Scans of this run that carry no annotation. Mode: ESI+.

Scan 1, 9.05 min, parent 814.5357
m/z	intensidade
81.0295	31
87.0436	106
88.0460	29
117.0919	38
145.0872	20
203.1266	36
229.1427	29
258.1649	32
261.1728	20
287.1848	28
337.1043	26
365.1296	27
762.5158	19
791.5245	71
792.0301	73
792.5382	36
793.0402	23
811.5670	24
811.6223	33
812.0567	313
812.5558	318
814.5369	999

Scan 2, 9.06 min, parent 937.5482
m/z	intensidade
307.2634	21
337.1063	33
395.0281	23
396.0179	26
587.5440	25
620.2263	21
649.2861	27
705.3467	25
740.5673	21
751.3497	52
765.5655	38
779.4164	22
807.4138	63
808.4142	28
843.5002	22
880.4774	23
880.9311	21
881.4788	59
934.1790	26
935.5352	290
935.6591	22
937.5483	999

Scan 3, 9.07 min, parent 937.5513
m/z	intensidade
251.1234	22
321.0217	20
337.1010	23
395.0245	49
413.0349	19
677.2726	28
705.3550	21
723.3465	21
751.3518	84
752.3515	20
753.3583	29
807.4130	69
808.4438	39
825.4399	25
881.4785	60
882.4674	22
883.5040	20
933.6890	20
934.6421	32
935.5367	213
935.6614	26
937.5518	999

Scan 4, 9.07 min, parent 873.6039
m/z	intensidade
81.0276	20
117.0910	66
175.1358	30
302.1974	23
389.2532	31
447.2978	24
533.2565	53
534.2498	23
563.3653	19
592.2651	47
593.2752	81
594.2770	67
705.4794	16
737.4984	18
795.5243	30
849.5942	16
862.6151	16
869.6639	20
870.6068	44
871.1234	167
871.6296	203
873.6044	999

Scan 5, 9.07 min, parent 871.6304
m/z	intensidade
99.0803	143
117.0898	285
166.1288	102
175.1338	290
215.1480	169
291.2054	116
302.2063	110
389.2545	122
533.2595	161
559.5251	110
563.3710	128
592.2614	130
592.2850	131
593.2688	204
594.2665	157
594.2982	112
622.4288	151
785.5366	104
869.5770	194
869.6592	108
870.1075	104
871.6350	999

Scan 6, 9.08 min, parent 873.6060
m/z	intensidade
115.0748	23
117.0905	52
157.1029	16
175.1313	49
186.1025	20
215.1436	23
233.1776	39
273.1844	42
302.2062	26
461.2255	16
505.3349	21
531.3994	16
533.2515	33
563.3752	27
593.2805	66
594.2670	21
621.4173	25
737.5071	29
870.1338	16
871.1289	176
871.6232	167
873.6039	999

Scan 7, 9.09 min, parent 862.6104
m/z	intensidade
87.0434	225
99.0839	188
101.0950	340
117.0903	999
159.1388	217
175.1330	772
186.1262	457
215.1459	386
233.1733	818
244.1714	393
273.1881	405
302.2093	335
371.2283	176
429.2793	178
447.2869	247
505.3399	340
506.3415	176
563.3937	176
621.4183	239
737.4967	296
853.5893	220
859.6057	186

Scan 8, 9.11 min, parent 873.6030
m/z	intensidade
117.0902	35
175.1320	34
215.1450	26
244.1683	25
273.1827	21
331.2310	16
389.2489	23
447.2954	18
505.3335	20
533.2583	37
593.2728	37
594.2746	19
621.4184	26
679.4599	19
737.4998	24
853.5903	16
862.6245	17
870.1447	17
870.6255	32
871.1275	234
871.6283	237
873.6049	999

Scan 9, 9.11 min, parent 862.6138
m/z	intensidade
81.0313	223
87.0427	246
99.0791	275
115.0753	300
117.0900	999
175.1321	919
186.1249	399
215.1434	514
233.1728	440
244.1660	541
273.1854	559
302.2069	397
360.2507	245
389.2584	205
447.3025	220
505.3409	344
563.3804	245
621.4168	249
679.4579	317
737.5097	275
795.5438	218
859.5844	223

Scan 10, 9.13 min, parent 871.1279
m/z	intensidade
99.0797	111
117.0911	132
175.1329	322
215.1398	79
233.1741	106
389.2535	104
447.2922	114
505.3332	138
533.2601	159
534.2552	116
563.3737	179
592.2671	157
593.2703	330
594.2808	128
621.4142	220
679.4611	125
737.4956	159
738.5123	88
795.5485	143
853.5862	99
869.1508	167
871.1262	999

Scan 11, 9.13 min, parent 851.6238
m/z	intensidade
101.0974	335
108.0864	299
115.0740	258
117.0911	999
146.1096	118
157.1191	124
159.1369	218
175.1310	848
203.1313	120
204.1517	462
233.1738	644
262.1929	173
291.2180	372
320.7434	148
329.2486	110
349.2532	115
407.3011	153
805.5280	124
807.9930	197
847.5809	153
849.5905	110
850.0387	105

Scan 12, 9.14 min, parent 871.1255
m/z	intensidade
117.0908	118
175.1319	201
233.1746	64
273.1875	74
302.2044	69
331.2297	81
447.2949	114
505.3314	130
525.3557	59
533.2490	93
563.3740	157
564.3757	53
593.2755	193
594.2784	77
621.4193	185
679.4604	129
737.4998	121
795.5513	83
853.6058	67
868.6423	141
869.1574	131
871.1265	999

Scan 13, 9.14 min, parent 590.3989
m/z	intensidade
81.0307	56
99.0430	37
99.0795	36
157.1046	38
186.1243	33
197.1146	31
244.1738	67
247.8280	53
248.1635	41
267.1779	82
273.1844	74
310.3104	51
325.2222	38
389.2442	62
447.2906	48
563.3804	36
587.4656	44
587.4976	49
587.5496	981
588.5009	37
588.5522	471
590.4012	999

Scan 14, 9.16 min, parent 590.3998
m/z	intensidade
117.0909	70
175.1374	45
186.1258	145
215.1472	58
233.1734	45
244.1738	47
248.1655	38
264.1819	46
310.3164	92
331.2184	47
351.7201	38
389.2418	43
409.2689	50
447.2828	43
505.3368	51
563.3795	57
587.4341	63
587.5483	697
588.3814	57
588.4755	41
588.5556	402
590.4017	999

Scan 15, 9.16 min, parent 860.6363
m/z	intensidade
99.0795	314
101.0958	442
117.0907	999
175.1322	913
186.1233	544
215.1463	423
233.1736	444
244.1664	851
273.1863	528
302.2070	525
389.2513	337
447.2931	481
505.3356	326
563.3748	406
621.4180	597
679.4667	404
737.5012	558
795.5460	336
853.5837	298
858.0745	272
858.5809	698
859.0822	571

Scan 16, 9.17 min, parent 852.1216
m/z	intensidade
87.0423	208
99.0798	368
101.0941	148
108.0875	349
115.0745	325
117.0905	999
137.1060	173
157.1222	243
166.1283	211
175.1317	885
195.1495	117
204.1534	279
233.1744	884
234.1771	123
262.1925	442
291.2118	303
309.2274	129
320.2372	139
320.7272	111
349.2552	118
541.3910	127
808.0018	148

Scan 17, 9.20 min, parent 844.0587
m/z	intensidade
87.0442	198
88.0459	40
99.0821	23
117.0899	44
203.1254	38
229.1464	32
258.1585	28
261.1732	22
337.1060	38
341.1931	33
417.2435	29
820.5544	94
821.0571	64
821.5582	51
840.8927	44
841.0772	332
841.2316	29
841.5840	319
841.9156	27
842.0802	221
842.2479	36
844.0602	999

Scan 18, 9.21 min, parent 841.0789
m/z	intensidade
87.0436	546
88.0459	54
117.0907	75
175.1351	132
203.1253	117
233.1715	55
258.1633	63
313.1920	57
337.1028	72
525.3531	72
591.3632	63
649.4045	61
707.4610	59
820.5607	193
821.0555	162
821.5665	119
822.0687	57
837.5753	119
838.5906	131
839.1027	226
839.2524	56
841.0782	999

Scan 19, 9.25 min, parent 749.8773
m/z	intensidade
81.0319	398
87.0450	384
99.0814	489
101.0935	357
108.0842	714
115.0754	370
117.0910	999
137.1068	272
157.1238	540
175.1326	642
186.1244	379
206.1322	225
215.1512	327
233.1739	423
273.1906	420
291.2167	307
389.2419	272
505.3353	310
563.3762	211
621.4204	299
679.4579	269
747.4938	406

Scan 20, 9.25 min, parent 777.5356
m/z	intensidade
79.0671	45
87.0453	161
99.0834	50
117.0894	69
157.1184	97
159.1170	40
200.1208	55
262.2150	44
284.8627	41
293.1971	40
348.7120	43
378.2361	43
409.2812	49
640.4368	40
773.5342	39
774.5195	62
774.5580	56
774.6290	59
774.7207	43
775.0582	192
775.5573	276
777.5309	999

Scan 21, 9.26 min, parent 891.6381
m/z	intensidade
81.0301	266
87.0418	198
99.0814	132
101.0943	286
115.0757	212
117.0902	999
157.1270	152
175.1325	627
215.1425	166
233.1764	386
234.1773	140
244.1651	188
264.2692	188
265.2738	162
273.1875	252
291.2172	158
302.2078	196
331.2307	180
545.4072	166
564.3868	134
725.5124	336
889.6638	631

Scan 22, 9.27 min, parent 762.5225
m/z	intensidade
81.0313	160
99.0795	266
101.0717	160
101.0949	160
117.0910	254
157.1212	304
175.1332	188
233.1774	144
235.1585	159
364.2556	170
389.2580	235
409.2698	191
429.2841	159
447.2964	144
505.3401	186
621.4149	209
679.4611	212
737.5038	253
759.5226	146
760.0448	371
760.5366	499
762.5156	999

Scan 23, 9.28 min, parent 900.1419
m/z	intensidade
81.0325	83
117.0886	150
137.1048	82
175.1302	174
244.1772	93
273.1923	131
291.2190	140
429.2820	72
505.3335	79
545.3630	80
621.4096	110
679.4564	148
736.5767	82
737.5099	82
814.5342	82
841.8893	114
841.9245	83
896.6395	102
897.6526	265
898.1719	83
898.5599	78
900.1470	999

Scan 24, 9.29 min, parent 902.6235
m/z	intensidade
81.0311	17
99.0799	22
117.0910	45
175.1319	43
186.1227	17
273.1848	18
447.2866	18
505.3458	21
563.3763	19
621.4189	15
679.4570	25
737.4989	46
892.1191	20
898.6719	23
899.1343	38
899.6206	56
899.6492	57
899.9490	19
900.1468	223
900.5375	18
900.6503	235
902.6240	999

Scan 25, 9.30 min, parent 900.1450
m/z	intensidade
81.0313	139
117.0902	296
137.1070	105
157.1216	147
186.1193	103
331.2065	155
389.2444	188
447.2928	176
448.2961	98
505.3310	193
561.3529	113
563.3779	184
621.4196	248
680.4723	169
737.5048	238
793.5268	109
795.5499	198
814.5256	95
854.5769	147
897.6550	248
898.1682	204
900.1468	999

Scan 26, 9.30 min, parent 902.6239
m/z	intensidade
87.0442	15
117.0887	36
175.1344	19
233.1734	15
244.1672	16
273.1895	15
389.2522	17
447.3086	15
505.3328	20
563.3732	20
619.3995	13
621.4237	23
737.4965	19
795.5438	16
796.5519	12
853.5849	18
898.6671	14
899.6296	29
900.1462	196
900.6537	194
901.0632	14
902.6249	999

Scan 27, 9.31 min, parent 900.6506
m/z	intensidade
81.0310	117
115.0729	95
117.0895	176
157.1219	96
175.1323	195
215.1426	96
273.1839	176
390.2597	97
445.2764	116
447.2945	88
563.3750	297
621.4164	135
622.4183	103
679.4596	269
680.4619	109
737.4932	156
795.5304	97
897.6494	206
898.1768	161
898.6656	229
899.1458	220
900.6456	999

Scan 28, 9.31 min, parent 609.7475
m/z	intensidade
81.0307	47
87.0435	58
101.0672	58
117.0893	85
133.0601	34
159.0395	32
173.1198	34
186.1224	104
215.1457	34
244.1683	39
247.8298	151
267.1785	41
273.1895	59
369.2699	62
445.2816	47
505.3329	46
525.3511	34
563.3709	67
603.4158	35
607.3348	42
607.7498	35
609.7474	999

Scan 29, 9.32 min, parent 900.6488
m/z	intensidade
99.0796	114
117.0918	176
157.1182	56
175.1315	162
233.1763	64
244.1643	83
302.2075	83
389.2545	70
447.2934	134
505.3399	141
563.3770	135
621.4254	153
679.4567	128
737.4969	140
795.5458	176
796.5420	63
853.6001	97
854.5889	57
897.6556	158
898.1788	142
898.6699	96
900.6469	999

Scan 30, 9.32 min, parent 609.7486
m/z	intensidade
81.0309	63
87.0421	57
99.0813	33
117.0900	106
175.1368	60
215.1474	54
237.2226	46
244.1599	46
247.8309	30
266.2475	39
267.1793	51
273.1888	40
294.2408	36
325.2196	33
369.2710	49
389.2527	46
447.2944	75
467.3087	32
505.3263	30
534.3901	30
590.4761	36
609.7487	999

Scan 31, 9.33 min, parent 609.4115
m/z	intensidade
81.0306	28
87.0445	45
117.0905	91
179.1430	40
215.1494	56
244.1598	33
247.8292	55
248.1669	38
267.1801	107
277.2139	28
305.8718	64
313.1957	37
325.2175	39
351.2182	39
380.2391	46
380.7400	27
389.2484	44
438.2867	31
447.3023	28
505.3418	35
563.3745	50
609.4137	999

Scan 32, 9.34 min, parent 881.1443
m/z	intensidade
87.0451	194
99.0799	250
101.0951	238
108.0854	115
115.0734	256
117.0909	788
137.1048	191
157.1215	204
166.1275	158
175.1319	999
176.1362	81
195.1474	110
204.1559	164
227.2023	126
233.1746	611
262.1910	239
291.2172	217
320.2411	79
349.2571	131
367.2638	83
465.3452	118
879.6168	126

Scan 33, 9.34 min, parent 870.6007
m/z	intensidade
87.0442	999
117.0893	110
175.1351	133
203.1313	159
207.1218	184
233.1727	106
459.2180	94
460.2331	114
505.2242	95
533.2552	608
534.2625	207
592.2662	319
593.2749	808
594.2756	245
764.5368	105
849.5779	309
850.0748	194
850.5899	274
867.6171	236
868.1173	151
868.6341	115
870.6032	984

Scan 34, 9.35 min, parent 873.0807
m/z	intensidade
87.0427	158
99.0795	25
175.1296	41
203.1281	33
261.1690	33
429.2820	38
459.2189	38
521.2551	25
533.2595	140
534.2561	46
592.2664	56
593.2751	211
594.2766	91
849.5698	82
850.0764	63
850.5870	42
870.0983	308
870.6021	256
871.1035	235
871.5033	31
871.5765	281
873.0800	999

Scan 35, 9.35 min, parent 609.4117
m/z	intensidade
115.0766	31
117.0896	55
179.1463	28
186.1257	101
247.8241	39
248.1381	29
267.1815	51
273.1886	50
302.2037	38
389.2480	71
390.2567	39
411.3657	45
438.2846	28
447.2928	46
496.3276	30
505.3399	43
563.3782	41
589.4852	27
603.4114	32
606.4137	34
606.4697	27
609.4139	999

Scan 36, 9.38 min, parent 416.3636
m/z	intensidade
150.0668	124
151.0749	718
152.0790	129
177.0918	46
191.1056	160
192.1075	25
205.1235	41
416.3652	999

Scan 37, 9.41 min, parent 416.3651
m/z	intensidade
123.0808	15
150.0669	61
151.0746	495
152.0791	46
165.0902	17
177.0910	32
191.1065	110
192.1101	18
205.1232	25
416.3649	999

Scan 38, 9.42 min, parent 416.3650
m/z	intensidade
95.0860	17
123.0770	19
150.0667	98
151.0753	568
152.0798	65
164.0793	20
177.0901	57
191.1063	131
205.1234	29
416.3645	999

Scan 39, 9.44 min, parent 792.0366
m/z	intensidade
81.0306	169
99.0786	175
108.0835	91
117.0911	161
157.1220	427
158.1281	95
175.1319	81
215.1622	118
227.1997	107
264.1783	97
291.2198	88
322.2233	100
409.1694	91
445.2369	79
739.9977	81
748.4888	101
769.5208	148
788.5723	79
789.0510	349
789.5597	522
790.0527	142
792.0401	999

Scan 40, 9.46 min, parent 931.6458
m/z	intensidade
87.0450	63
99.0814	58
117.0896	59
175.1325	40
233.1755	60
253.7780	38
291.2199	38
331.2329	58
447.2962	41
490.3846	45
545.3123	38
587.5489	38
853.5813	50
881.3103	36
903.6257	44
918.3149	34
928.1616	67
928.6462	62
929.1643	153
929.4315	37
929.6724	202
931.6476	999

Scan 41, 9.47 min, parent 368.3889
m/z	intensidade
85.1039	12
88.0741	13
109.9792	18
116.1042	13
186.1863	12
197.0580	13
244.1011	25
299.3164	15
355.0776	13
365.1402	33
366.1396	394
368.3877	999

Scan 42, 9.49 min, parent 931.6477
m/z	intensidade
99.0787	20
117.0917	33
157.1236	14
233.1728	27
331.2289	15
389.2590	15
447.2832	23
505.3332	25
563.3779	24
621.4159	30
679.4515	16
737.5132	31
795.5397	25
853.5807	23
911.6182	14
921.1575	14
927.6890	19
928.1544	40
928.6552	44
929.1693	234
929.6634	194
931.6473	999

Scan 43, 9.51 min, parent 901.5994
m/z	intensidade
81.0307	19
87.0426	73
117.0897	21
157.1203	16
175.1303	33
200.1207	19
203.1250	22
229.1448	18
233.1709	16
533.3322	15
878.6001	80
879.0934	72
879.5997	32
880.0870	18
880.6013	16
897.6472	39
898.6281	24
899.0235	14
899.1238	301
899.5089	17
899.6259	306
901.5984	999

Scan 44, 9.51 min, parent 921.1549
m/z	intensidade
101.0957	464
115.0749	201
117.0907	924
157.1215	229
175.1315	999
186.1230	270
215.1420	256
233.1727	340
273.1848	452
302.2096	325
328.7531	253
331.2268	247
447.2922	245
505.3296	232
563.3821	358
621.4266	329
679.4634	315
737.5010	271
795.5402	312
916.6271	409
917.1240	675
917.6240	363

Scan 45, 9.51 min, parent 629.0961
m/z	intensidade
81.0290	25
99.0814	26
117.0904	91
157.1067	33
175.1309	41
186.1255	32
228.8174	38
244.1682	44
247.7863	28
247.8349	47
273.1848	33
306.2086	27
317.1672	40
331.2083	31
345.2148	28
389.2649	37
625.4969	63
626.5176	33
627.1049	30
627.4614	59
627.5179	25
629.0977	999

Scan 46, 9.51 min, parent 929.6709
m/z	intensidade
81.0305	159
87.0433	109
117.0889	172
157.1193	91
175.1302	161
302.2083	120
331.2290	88
389.2509	172
447.2934	196
505.3465	98
563.3748	147
621.4167	192
679.4597	189
737.5059	136
795.5414	154
844.5514	94
853.5886	143
926.6461	106
926.6834	143
927.1924	156
928.1603	140
929.6685	999

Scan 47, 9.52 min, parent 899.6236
m/z	intensidade
81.0315	105
87.0441	690
88.0495	76
186.1223	92
200.1229	97
261.1691	155
417.2531	74
475.2853	91
533.3240	67
573.3655	74
587.5552	69
591.3770	78
841.5776	80
849.5864	74
878.5911	336
879.0913	367
879.5974	186
880.5833	80
896.6410	254
897.1421	97
897.6472	98
899.6246	999

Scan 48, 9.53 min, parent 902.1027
m/z	intensidade
81.0312	31
87.0440	115
233.1743	20
258.1615	20
261.1700	29
316.2043	19
417.2412	20
707.4492	21
849.5746	20
878.6013	81
879.0932	72
879.6065	53
880.0944	32
898.9388	18
899.1229	287
899.5244	21
899.6270	256
899.9263	23
900.1242	198
900.5361	22
900.5743	23
902.1050	999

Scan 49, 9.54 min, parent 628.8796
m/z	intensidade
81.0463	64
99.0970	48
117.1126	65
175.1669	31
186.1613	87
215.1848	32
233.2168	33
247.8758	49
267.2289	27
273.2378	26
305.9319	25
389.3224	23
438.3712	34
447.3741	45
496.4272	26
505.4311	35
563.4813	27
625.6185	60
626.5575	26
626.6254	51
627.2340	34
628.8810	999

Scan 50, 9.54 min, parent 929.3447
m/z	intensidade
87.0601	94
99.1002	100
115.0974	119
117.1109	122
157.1535	66
175.1650	95
233.2203	78
447.3821	134
505.4294	250
563.4875	183
621.5354	227
679.5999	184
737.6422	246
738.6516	81
795.6931	167
796.6943	90
853.7407	149
911.8012	66
912.8133	88
926.8685	93
927.3599	78
929.3475	999

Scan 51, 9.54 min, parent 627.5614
m/z	intensidade
81.0470	320
99.1000	216
117.1129	665
157.1500	317
175.1637	382
186.1589	394
215.1836	396
233.2185	202
244.2144	271
247.8767	528
267.2307	507
273.2412	303
305.9320	211
306.2662	219
317.2296	425
325.2784	257
389.3271	377
447.3778	377
467.8910	209
505.4289	343
621.5453	310
625.6162	999

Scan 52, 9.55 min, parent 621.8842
m/z	intensidade
81.0465	480
101.1153	353
117.1125	873
175.1653	590
215.1857	504
244.2135	286
247.8756	344
248.2041	338
351.2891	329
371.3125	338
380.3264	400
389.3232	335
409.3386	504
438.3628	360
447.3732	612
496.4272	495
505.4300	412
554.4765	310
619.1990	581
619.4838	999
619.5530	735
619.6026	495

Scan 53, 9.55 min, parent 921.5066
m/z	intensidade
101.1344	388
115.1182	279
117.1346	999
157.1807	284
175.1991	722
186.1944	458
215.2290	308
233.2625	461
244.2578	431
273.2905	537
291.3265	233
302.3214	410
331.3528	283
447.4634	266
505.5285	276
563.5960	256
621.6586	320
679.7213	294
737.7793	305
916.9689	242
917.4772	372
917.9775	351

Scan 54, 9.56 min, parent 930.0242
m/z	intensidade
81.0622	83
99.1176	104
117.1335	127
175.1994	83
389.4016	187
447.4587	116
505.5244	198
563.5884	236
621.6563	232
679.7180	146
680.7181	109
737.7809	200
738.7825	98
795.8414	186
853.9077	146
854.9153	84
911.9704	83
927.0475	126
927.5408	136
928.0332	105
928.5189	114
930.0224	999

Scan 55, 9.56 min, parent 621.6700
m/z	intensidade
81.0603	539
117.1368	744
175.1999	521
186.1966	475
244.2577	408
247.9262	603
273.2946	358
302.3205	364
351.3617	389
380.3920	431
380.8889	263
389.3997	454
438.4505	366
447.4651	509
496.5131	328
505.5240	330
563.5887	351
603.6393	265
619.3214	313
619.5981	999
619.6787	421
619.7244	286

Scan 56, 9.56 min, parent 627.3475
m/z	intensidade
81.0628	280
99.1185	219
117.1355	365
157.1842	164
175.1978	260
186.1973	316
233.2638	164
247.9247	217
267.2848	150
273.2907	165
286.9698	196
306.3269	183
317.2919	664
429.4395	154
438.4572	181
447.4631	423
467.9887	142
554.5891	137
563.5875	152
621.6470	258
622.6652	193
625.7404	999

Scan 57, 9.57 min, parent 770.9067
m/z	intensidade
87.0760	135
99.1183	105
115.1190	67
117.1348	69
157.1767	82
166.1897	68
175.1942	85
186.1952	80
233.2613	64
487.4871	75
560.7489	80
572.7552	267
573.7697	127
590.7740	658
591.7800	409
592.7797	67
752.8909	999
753.8988	436
754.8990	107
767.8558	84
767.8946	107
768.8914	100

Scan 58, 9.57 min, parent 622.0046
m/z	intensidade
81.0615	331
99.1154	266
117.1348	651
157.1815	285
175.1999	440
186.1952	649
215.2270	279
233.2657	459
244.2587	531
247.9266	531
248.2537	276
267.2807	527
313.3176	383
380.3904	398
438.4560	368
438.9608	372
447.4676	409
467.4841	553
505.5334	344
619.6050	999
619.6760	427
619.7455	274

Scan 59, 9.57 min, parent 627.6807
m/z	intensidade
81.0616	183
101.1336	185
117.1348	215
175.1978	122
186.1951	174
233.2659	103
244.2588	284
247.9253	338
267.2855	103
306.3271	112
317.2912	541
344.6956	150
351.3586	108
389.4024	169
409.9248	134
438.4583	176
447.4582	176
505.5271	147
563.5923	207
621.6666	219
625.7388	999
627.6852	137

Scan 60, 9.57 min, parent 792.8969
m/z	intensidade
117.1364	31
121.1459	21
124.1309	21
125.1186	28
166.1613	24
215.2336	21
235.2547	22
299.3526	21
348.3290	22
376.4624	24
482.4752	21
507.4271	24
747.7703	48
748.7662	35
785.7668	21
788.8491	24
788.8936	39
789.8788	67
790.6678	22
790.8445	24
791.3286	29
792.8987	999

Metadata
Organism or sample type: Homo sapiens
Instrument: maXis
Material: feces
Study: Danone fermentation study
Accession: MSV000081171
